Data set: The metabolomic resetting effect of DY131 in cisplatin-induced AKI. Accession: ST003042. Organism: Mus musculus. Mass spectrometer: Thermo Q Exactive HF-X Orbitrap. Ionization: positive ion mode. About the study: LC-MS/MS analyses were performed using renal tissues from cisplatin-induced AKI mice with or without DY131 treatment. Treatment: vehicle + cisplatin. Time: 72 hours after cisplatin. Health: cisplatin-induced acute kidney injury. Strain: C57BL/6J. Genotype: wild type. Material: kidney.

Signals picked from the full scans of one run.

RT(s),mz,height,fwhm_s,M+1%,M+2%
325,292.0,9.0e4,18,-,-
326,91.1,1.3e5,5,-,-
326,304.2,1.2e5,10,-,-
326,261.1,8.1e4,6,-,-
327,226.1,3.2e5,5,-,-
327,407.1,1.3e5,6,-,-
328,99.1,3.0e5,6,-,-
328,195.0,7.0e4,7,-,-
329,208.2,2.1e5,38,-,-
329,201.0,5.6e4,9,-,-
330,128.1,2.6e5,14,-,-
330,174.1,2.3e5,7,-,-
330,155.1,1.9e5,26,-,-
330,98.1,1.7e5,6,-,-
330,94.1,7.0e4,8,-,-
330,246.1,6.3e4,6,-,-
330,361.1,4.7e4,6,-,-
331,315.0,2.1e5,5,-,-
331,125.1,9.4e4,4,-,-
331,100.1,8.3e4,6,-,-
331,307.0,8.2e4,5,-,-
331,269.1,6.9e4,4,-,-
331,70.1,5.1e4,8,-,-
332,157.1,2.2e5,4,-,-
333,156.0,3.9e5,4,-,-
334,194.0,3.9e5,5,-,-
334,189.1,2.9e5,6,-,-
334,227.0,2.5e5,4,-,-
334,222.8,1.6e5,7,-,-
334,190.0,1.4e5,8,-,-
334,154.1,1.2e5,3,-,-
334,140.1,1.1e5,6,-,-
335,316.9,3.1e5,7,-,-
335,280.9,2.6e5,6,-,-
335,184.9,2.4e5,5,-,-
335,197.0,1.5e5,3,-,-
335,282.9,1.4e5,5,-,-
336,136.5,1.8e5,6,-,-
336,278.9,1.4e5,8,-,-
336,586.8,1.2e5,5,-,-
336,376.9,1.1e5,8,-,-
336,706.7,7.2e4,6,-,-
336,376.8,6.0e4,9,-,-
337,1018.7,3.9e5,4,-,-
337,486.8,3.8e5,5,-,-
337,434.9,3.6e5,6,-,-
337,960.7,3.6e5,5,67,-
337,584.8,3.0e5,5,-,-
337,728.8,2.8e5,4,-,-
337,1020.7,2.7e5,4,-,-
337,826.8,2.5e5,4,-,-
337,378.8,1.8e5,7,-,-
337,768.7,1.8e5,4,-,-
337,414.9,1.5e5,6,-,-
337,388.9,1.4e5,5,-,-
337,220.9,1.2e5,5,-,-
337,806.7,8.9e4,5,-,-
337,114.9,7.7e4,5,-,-
337,82.0,6.0e4,7,-,-
337,570.8,3.7e5,5,-,-
337,192.9,3.5e5,6,-,-
337,472.8,2.9e5,6,-,-
337,392.9,2.7e5,8,-,-
337,294.9,2.6e5,12,-,-
337,112.9,2.3e5,7,-,-
337,488.8,1.7e5,5,-,-
337,964.7,1.6e5,5,-,-
337,318.9,1.6e5,5,-,-
337,866.7,1.4e5,4,-,-
337,380.8,1.2e5,5,-,-
337,814.7,1.1e5,4,-,-
337,124.0,9.7e4,7,-,-
337,902.6,9.5e4,5,-,-
337,512.8,9.1e4,6,-,-
337,153.0,8.4e4,34,-,-
337,74.0,4.3e4,18,-,-
338,804.7,1.6e5,5,-,-
338,274.9,1.5e5,8,-,-
338,194.9,1.1e5,6,-,-
338,202.0,1.1e5,17,-,-
338,610.7,7.6e4,5,-,-
338,490.9,6.3e4,7,-,-
338,150.9,5.5e4,8,-,-
339,218.9,3.3e5,9,-,-
339,156.0,2.9e5,4,-,-
339,330.8,2.5e5,8,-,-
339,412.8,1.6e5,4,-,-
340,242.1,3.9e5,4,-,-
340,314.8,2.3e5,5,-,-
340,119.1,1.5e5,12,-,-
340,384.1,1.3e5,3,-,-
340,370.8,1.0e5,4,-,-
340,232.8,8.8e4,6,-,-
340,213.1,4.9e4,6,-,-
341,160.9,2.8e5,9,-,-
341,121.0,9.5e4,8,-,-
342,167.1,1.0e5,15,-,-
342,227.0,9.0e4,4,-,-
342,201.1,6.9e4,4,-,-
342,278.0,3.5e4,6,-,-
